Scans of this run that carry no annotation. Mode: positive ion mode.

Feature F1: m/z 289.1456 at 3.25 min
m/z | Intensity
----- | -----
130.063 | 12
133.065 | 7
151.035 | 16
159.108 | 8
171.076 | 9
173.096 | 7
182.101 | 7
184.099 | 14
187.076 | 31
187.145 | 7
188.100 | 10
199.078 | 8
199.124 | 47
200.122 | 10
209.104 | 9
216.108 | 12
217.106 | 6
230.120 | 9
243.091 | 13
244.097 | 100
245.100 | 17
261.129 | 7

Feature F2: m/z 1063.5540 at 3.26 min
m/z | Intensity
----- | -----
115.039 | 2
127.039 | 3
133.048 | 2
145.049 | 8
163.060 | 11
183.136 | 2
259.081 | 3
295.103 | 9
295.209 | 2
313.213 | 2
325.113 | 8
331.228 | 15
332.229 | 3
409.276 | 3
427.286 | 11
428.290 | 3
445.295 | 100
446.299 | 30
447.302 | 4
589.339 | 2
607.348 | 13
608.352 | 4

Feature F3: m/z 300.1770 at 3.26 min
m/z | Intensity
----- | -----
103.052 | 6
112.077 | 4
115.054 | 6
131.050 | 8
138.092 | 7
141.070 | 76
142.074 | 13
147.043 | 3
149.062 | 5
151.099 | 4
152.104 | 4
164.110 | 3
169.065 | 100
170.068 | 10
171.075 | 3
173.058 | 5
187.076 | 22
188.081 | 3
197.060 | 24
198.065 | 4
215.072 | 24
216.073 | 6

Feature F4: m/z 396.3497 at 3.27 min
m/z | Intensity
----- | -----
92.058 | 10
94.074 | 8
98.095 | 100
99.102 | 27
105.070 | 11
107.084 | 15
119.084 | 16
133.111 | 8
157.102 | 18
159.118 | 17
161.126 | 9
164.139 | 10
166.161 | 19
199.149 | 14
213.165 | 12
225.038 | 9
332.116 | 10
336.171 | 10
339.226 | 12
363.122 | 8
369.114 | 9
394.317 | 13

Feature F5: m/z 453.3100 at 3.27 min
m/z | Intensity
----- | -----
105.072 | 9
123.115 | 10
144.080 | 10
145.099 | 9
156.081 | 9
175.012 | 10
199.144 | 9
203.145 | 14
253.111 | 10
295.151 | 19
326.117 | 9
349.237 | 10
351.184 | 9
351.251 | 100
352.253 | 22
375.250 | 59
376.260 | 14
393.261 | 49
394.266 | 10
399.332 | 15
434.155 | 9
451.274 | 17

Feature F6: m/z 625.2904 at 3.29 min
m/z | Intensity
----- | -----
289.945 | 1
331.954 | 2
351.087 | 1
351.958 | 1
393.970 | 4
413.978 | 2
415.973 | 2
455.988 | 3
457.987 | 1
475.995 | 3
477.990 | 6
478.991 | 1
540.008 | 14
541.011 | 4
558.017 | 4
622.029 | 100
623.032 | 30

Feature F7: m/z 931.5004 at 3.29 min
m/z | Intensity
----- | -----
109.027 | 3
109.103 | 3
145.047 | 4
163.058 | 7
173.080 | 3
183.137 | 6
295.218 | 3
296.209 | 3
319.198 | 3
331.228 | 17
409.274 | 4
410.266 | 3
427.287 | 13
429.292 | 3
437.237 | 4
445.297 | 100
446.248 | 3
446.301 | 26
447.301 | 4
453.289 | 8
607.349 | 4
929.510 | 3

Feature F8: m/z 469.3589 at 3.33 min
m/z | Intensity
----- | -----
107.086 | 42
119.085 | 51
121.102 | 37
131.086 | 28
133.100 | 51
135.117 | 25
145.101 | 69
159.117 | 60
161.133 | 23
173.134 | 56
175.147 | 40
185.133 | 49
187.148 | 96
189.164 | 29
199.148 | 75
201.164 | 100
202.168 | 29
203.143 | 56
205.160 | 23
213.165 | 59
219.175 | 44
405.316 | 67

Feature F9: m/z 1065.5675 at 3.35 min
m/z | Intensity
----- | -----
99.043 | 4
115.037 | 9
127.038 | 9
133.052 | 6
145.049 | 17
155.071 | 8
163.060 | 27
164.063 | 4
213.110 | 6
241.072 | 6
259.083 | 7
295.103 | 24
315.232 | 10
325.111 | 13
333.241 | 9
429.305 | 10
430.302 | 5
447.310 | 100
448.310 | 27
449.316 | 5
609.366 | 24
610.378 | 8

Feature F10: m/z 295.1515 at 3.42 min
m/z | Intensity
----- | -----
97.095 | 5
103.056 | 5
104.058 | 6
104.110 | 4
107.049 | 100
119.084 | 4
121.065 | 66
122.072 | 7
145.068 | 10
147.082 | 12
148.080 | 4
149.064 | 6
171.083 | 14
173.061 | 16
183.092 | 4
187.074 | 9
278.170 | 6

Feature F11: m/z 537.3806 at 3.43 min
m/z | Intensity
----- | -----
110.072 | 37
111.077 | 6
141.055 | 5
144.101 | 7
147.113 | 6
156.078 | 100
213.166 | 5
238.130 | 5
295.206 | 6
319.238 | 7
337.252 | 15
338.255 | 7
446.311 | 5
474.297 | 5
475.234 | 8
492.318 | 44
493.326 | 21
510.331 | 23
511.348 | 5
528.350 | 17
534.387 | 10
535.337 | 5

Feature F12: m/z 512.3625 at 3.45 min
m/z | Intensity
----- | -----
104.106 | 21
124.999 | 6
165.017 | 4
165.091 | 7
179.070 | 6
184.073 | 100
189.107 | 5
238.166 | 5
252.176 | 9
259.152 | 5
264.178 | 5
270.123 | 10
311.156 | 5
311.258 | 8
324.243 | 5
345.198 | 4
366.242 | 9
372.194 | 8
380.231 | 5
384.248 | 8
440.254 | 15
441.261 | 6

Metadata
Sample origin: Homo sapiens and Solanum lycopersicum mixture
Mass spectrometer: maXis
Serum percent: 25
Extract: 70/30 methanol/water, SPE Oasis HLB
Material: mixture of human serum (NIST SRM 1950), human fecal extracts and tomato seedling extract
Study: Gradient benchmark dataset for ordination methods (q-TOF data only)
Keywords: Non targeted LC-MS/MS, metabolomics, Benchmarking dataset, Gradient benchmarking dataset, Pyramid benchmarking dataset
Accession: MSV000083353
